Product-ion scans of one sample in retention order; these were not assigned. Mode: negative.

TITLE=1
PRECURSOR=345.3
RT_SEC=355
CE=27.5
idx;peak_mz;Relative %
1;313.2;100
2;314.3;23
3;331.4;6

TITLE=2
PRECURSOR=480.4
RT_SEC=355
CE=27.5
idx;peak_mz;Relative %
1;408.4;12
2;409.4;100
3;410.4;4
4;423.7;14
5;424.4;65
6;425.3;13

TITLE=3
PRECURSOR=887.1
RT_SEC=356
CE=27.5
idx;peak_mz;Relative %
1;724.6;100
2;725.7;17
3;738.6;68
4;739.5;31
5;750.6;8
6;751.4;6
7;755.5;6
8;763.7;7
9;764.6;49
10;765.7;52
11;766.5;16
12;808.5;11
13;809.7;15
14;823.5;82
15;824.6;78
16;825.7;47
17;826.6;63
18;827.7;12
19;850.8;5
20;851.8;5
21;863.1;8
22;869.4;6

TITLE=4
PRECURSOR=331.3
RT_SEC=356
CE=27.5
idx;peak_mz;Relative %
1;313.3;100
2;314.3;23
3;331.3;5

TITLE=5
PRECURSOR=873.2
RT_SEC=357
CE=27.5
idx;peak_mz;Relative %
1;724.6;23
2;725.6;7
3;741.7;100

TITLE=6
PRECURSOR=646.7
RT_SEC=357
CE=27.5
idx;peak_mz;Relative %
1;237.1;8
2;263.3;20
3;347.5;15
4;364.4;39
5;365.4;70
6;366.4;25
7;367.5;12
8;390.4;100
9;391.5;34
10;392.5;25
11;406.4;20
12;407.5;7
13;598.5;15
14;599.7;9
15;613.9;8
16;614.7;35
17;615.6;29
18;616.7;93
19;617.8;37
20;627.7;38
21;628.6;23
22;629.6;9

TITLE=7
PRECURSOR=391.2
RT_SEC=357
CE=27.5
idx;peak_mz;Relative %
1;299.2;100
2;317.2;37

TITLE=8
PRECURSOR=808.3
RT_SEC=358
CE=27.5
idx;peak_mz;Relative %
1;433.5;16
2;646.6;79
3;661.6;20
4;687.5;100
5;731.4;15
6;746.0;5
7;746.6;39

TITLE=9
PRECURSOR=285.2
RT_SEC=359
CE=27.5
idx;peak_mz;Relative %
1;83.1;4
2;123.0;6
3;137.2;4
4;159.1;8
5;161.1;8
6;174.1;69
7;175.1;4
8;189.2;10
9;201.1;19
10;239.2;4
11;265.2;12
12;267.2;100
13;268.2;16

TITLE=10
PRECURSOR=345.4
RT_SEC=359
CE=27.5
idx;peak_mz;Relative %
1;313.3;100
2;314.3;22
3;331.3;5

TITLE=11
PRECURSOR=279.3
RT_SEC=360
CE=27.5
idx;peak_mz;Relative %
1;261.2;100
2;262.2;20

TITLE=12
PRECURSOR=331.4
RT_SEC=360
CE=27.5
idx;peak_mz;Relative %
1;313.2;100
2;314.3;24
3;331.3;6

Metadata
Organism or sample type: Rattus norvegicus
Mass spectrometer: Thermo Q Exactive Orbitrap
Preparation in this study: Brain hemisphere flash frozen in liquid nitrogen; reversed phase ACE Excel 2 C18-PFP column (100 x 2.1 mm, 2 um); Thermo Q Exactive Orbitrap, positive and negative modes.
Method: negative mode, reversed phase C18-PFP
Material: brain tissue
Run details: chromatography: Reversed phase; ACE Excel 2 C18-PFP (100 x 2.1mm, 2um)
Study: Cocaine administration and withdrawal
